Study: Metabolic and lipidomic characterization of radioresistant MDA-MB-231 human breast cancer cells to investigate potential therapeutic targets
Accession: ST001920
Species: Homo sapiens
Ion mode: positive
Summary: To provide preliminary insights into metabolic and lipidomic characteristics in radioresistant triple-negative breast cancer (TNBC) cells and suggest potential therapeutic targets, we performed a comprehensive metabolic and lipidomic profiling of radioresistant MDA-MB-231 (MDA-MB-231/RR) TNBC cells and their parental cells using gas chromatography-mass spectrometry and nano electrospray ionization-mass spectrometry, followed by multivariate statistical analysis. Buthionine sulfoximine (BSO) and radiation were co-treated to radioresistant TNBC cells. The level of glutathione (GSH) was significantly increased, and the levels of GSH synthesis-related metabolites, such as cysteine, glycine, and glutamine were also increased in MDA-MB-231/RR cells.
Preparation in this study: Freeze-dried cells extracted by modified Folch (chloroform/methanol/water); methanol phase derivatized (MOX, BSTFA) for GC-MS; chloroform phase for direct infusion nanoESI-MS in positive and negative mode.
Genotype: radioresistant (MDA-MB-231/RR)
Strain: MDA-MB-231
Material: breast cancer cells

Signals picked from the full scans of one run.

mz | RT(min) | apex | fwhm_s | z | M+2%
612.9 | 0.72 | 2.5e4 | 7 | 1 | -
1169.2 | 0.72 | 2.4e4 | 5 | 1 | -
778.3 | 0.72 | 2.1e4 | 6 | - | -
639.3 | 0.72 | 2.0e4 | 16 | - | -
685.5 | 0.72 | 1.9e4 | 1 | - | -
827.6 | 0.72 | 1.9e4 | 1 | - | -
959.8 | 0.72 | 1.9e4 | 2 | - | -
1169.7 | 0.72 | 1.7e4 | 2 | - | -
1042.9 | 0.72 | 1.6e4 | 2 | - | -
834.1 | 0.72 | 2.6e4 | 11 | - | -
508.5 | 0.72 | 2.5e4 | 3 | - | -
782.8 | 0.72 | 2.1e4 | 0 | - | -
776.7 | 0.72 | 2.0e4 | 4 | - | -
735.6 | 0.72 | 2.0e4 | 5 | - | -
813.5 | 0.72 | 1.9e4 | 3 | - | -
791.0 | 0.73 | 2.6e4 | 12 | - | -
580.1 | 0.73 | 2.6e4 | 6 | - | -
835.1 | 0.73 | 2.5e4 | 14 | - | -
792.4 | 0.73 | 2.4e4 | 7 | - | -
719.6 | 0.73 | 2.0e4 | 3 | - | -
841.1 | 0.73 | 1.7e4 | 4 | - | -
833.4 | 0.73 | 3.5e4 | 4 | 1 | -
562.9 | 0.73 | 3.5e4 | 3 | - | -
1055.7 | 0.73 | 2.2e4 | 1 | - | -
590.5 | 0.73 | 1.8e4 | 3 | - | -
1034.2 | 0.73 | 1.9e4 | 6 | - | -
984.3 | 0.73 | 1.9e4 | 3 | - | -
693.4 | 0.73 | 1.8e4 | 2 | - | -
523.3 | 0.73 | 1.7e4 | 5 | - | -
807.6 | 0.73 | 1.7e4 | 1 | - | -
1025.3 | 0.73 | 1.7e4 | 1 | - | -
816.5 | 0.73 | 3.5e4 | 10 | - | -
896.2 | 0.73 | 2.9e4 | 1 | - | -
782.5 | 0.73 | 2.9e4 | 4 | - | -
986.2 | 0.73 | 2.8e4 | 9 | - | -
640.0 | 0.73 | 2.6e4 | 6 | - | -
776.2 | 0.73 | 2.2e4 | 4 | - | -
780.4 | 0.73 | 2.1e4 | 6 | - | -
1039.5 | 0.73 | 2.0e4 | 3 | - | -
810.9 | 0.73 | 1.9e4 | 1 | - | -
